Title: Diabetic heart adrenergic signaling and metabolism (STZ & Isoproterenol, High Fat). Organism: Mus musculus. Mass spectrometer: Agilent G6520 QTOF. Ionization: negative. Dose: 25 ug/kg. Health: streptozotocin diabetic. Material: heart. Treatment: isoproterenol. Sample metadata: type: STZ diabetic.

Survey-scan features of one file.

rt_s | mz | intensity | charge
115 | 118.901 | 8.3e2 | -
115 | 464.988 | 8.3e2 | -
116 | 433.232 | 3.5e3 | -
116 | 582.353 | 3.2e3 | 1
116 | 513.220 | 2.2e3 | -
116 | 564.525 | 1.6e3 | 1
116 | 287.226 | 1.3e3 | -
116 | 600.229 | 1.2e3 | -
116 | 693.958 | 1.2e3 | -
116 | 478.997 | 1.2e3 | -
116 | 394.254 | 1.0e3 | -
116 | 705.977 | 9.2e2 | -
116 | 498.945 | 9.2e2 | -
116 | 458.226 | 9.0e2 | -
116 | 845.640 | 8.9e2 | -
116 | 75.007 | 8.6e2 | -
116 | 508.319 | 8.5e2 | -
117 | 581.947 | 3.5e3 | -
117 | 585.333 | 2.8e3 | -
117 | 341.205 | 1.7e3 | -
117 | 443.122 | 1.2e3 | -
117 | 410.233 | 1.2e3 | -
117 | 357.923 | 1.2e3 | -
117 | 509.247 | 9.5e2 | -
117 | 438.948 | 9.1e2 | -
117 | 895.598 | 8.8e2 | -
117 | 85.028 | 8.4e2 | -
117 | 506.303 | 8.0e2 | -
118 | 277.115 | 2.4e3 | -
118 | 365.238 | 1.8e3 | -
118 | 453.286 | 1.6e3 | -
118 | 459.311 | 1.3e3 | -
118 | 326.300 | 1.2e3 | -
118 | 443.324 | 1.2e3 | -
118 | 847.601 | 8.9e2 | -
119 | 277.210 | 4.1e3 | 1
119 | 157.118 | 2.3e3 | -
119 | 724.515 | 1.4e3 | -
119 | 818.570 | 1.0e3 | -
119 | 322.267 | 9.9e2 | -
119 | 468.235 | 8.7e2 | -
120 | 894.594 | 1.5e3 | -
120 | 403.285 | 1.5e3 | -
120 | 411.260 | 1.5e3 | -
120 | 586.336 | 1.1e3 | -
120 | 449.172 | 1.0e3 | -
120 | 399.270 | 1.0e3 | -
120 | 343.218 | 1.0e3 | -
120 | 170.025 | 9.8e2 | -
120 | 447.269 | 9.2e2 | -
120 | 793.288 | 8.9e2 | -
120 | 366.327 | 8.2e2 | -
120 | 324.278 | 7.9e2 | -
121 | 793.539 | 3.7e3 | -
121 | 144.042 | 2.8e3 | -
121 | 795.556 | 1.8e3 | -
121 | 457.235 | 1.4e3 | -
121 | 418.279 | 1.3e3 | -
121 | 892.587 | 1.2e3 | 1
121 | 326.297 | 1.2e3 | -
121 | 707.567 | 1.2e3 | -
121 | 298.267 | 1.1e3 | -
121 | 279.044 | 1.1e3 | -
121 | 116.908 | 9.6e2 | -
121 | 136.037 | 8.5e2 | -
122 | 644.581 | 2.8e3 | 1
122 | 311.282 | 2.5e3 | 1
122 | 265.107 | 1.9e3 | -
122 | 269.239 | 1.8e3 | -
122 | 308.267 | 1.5e3 | -
122 | 479.171 | 1.4e3 | -
122 | 241.073 | 1.4e3 | -
122 | 228.200 | 8.7e2 | -
122 | 847.618 | 8.3e2 | -
123 | 108.993 | 2.8e3 | -
123 | 287.155 | 2.7e3 | -
123 | 123.008 | 2.5e3 | -
123 | 168.062 | 2.5e3 | -
123 | 314.077 | 1.3e3 | -
123 | 479.294 | 9.9e2 | -
123 | 192.064 | 9.3e2 | -
123 | 241.207 | 8.8e2 | -
123 | 529.295 | 8.6e2 | -
123 | 113.056 | 7.8e2 | -
124 | 134.044 | 3.3e3 | -
124 | 403.294 | 1.9e3 | 1
124 | 112.049 | 1.9e3 | -
124 | 345.274 | 1.9e3 | -
124 | 122.040 | 1.5e3 | -
124 | 659.519 | 9.2e2 | -
124 | 730.543 | 7.8e2 | -
125 | 211.076 | 3.0e3 | -
125 | 213.120 | 2.4e3 | -
125 | 660.244 | 1.1e3 | -
126 | 648.615 | 4.1e3 | 1
126 | 552.312 | 4.0e3 | -
126 | 551.330 | 3.8e3 | -
126 | 149.006 | 3.7e3 | -
126 | 599.221 | 3.6e3 | -
126 | 694.618 | 3.1e3 | 1
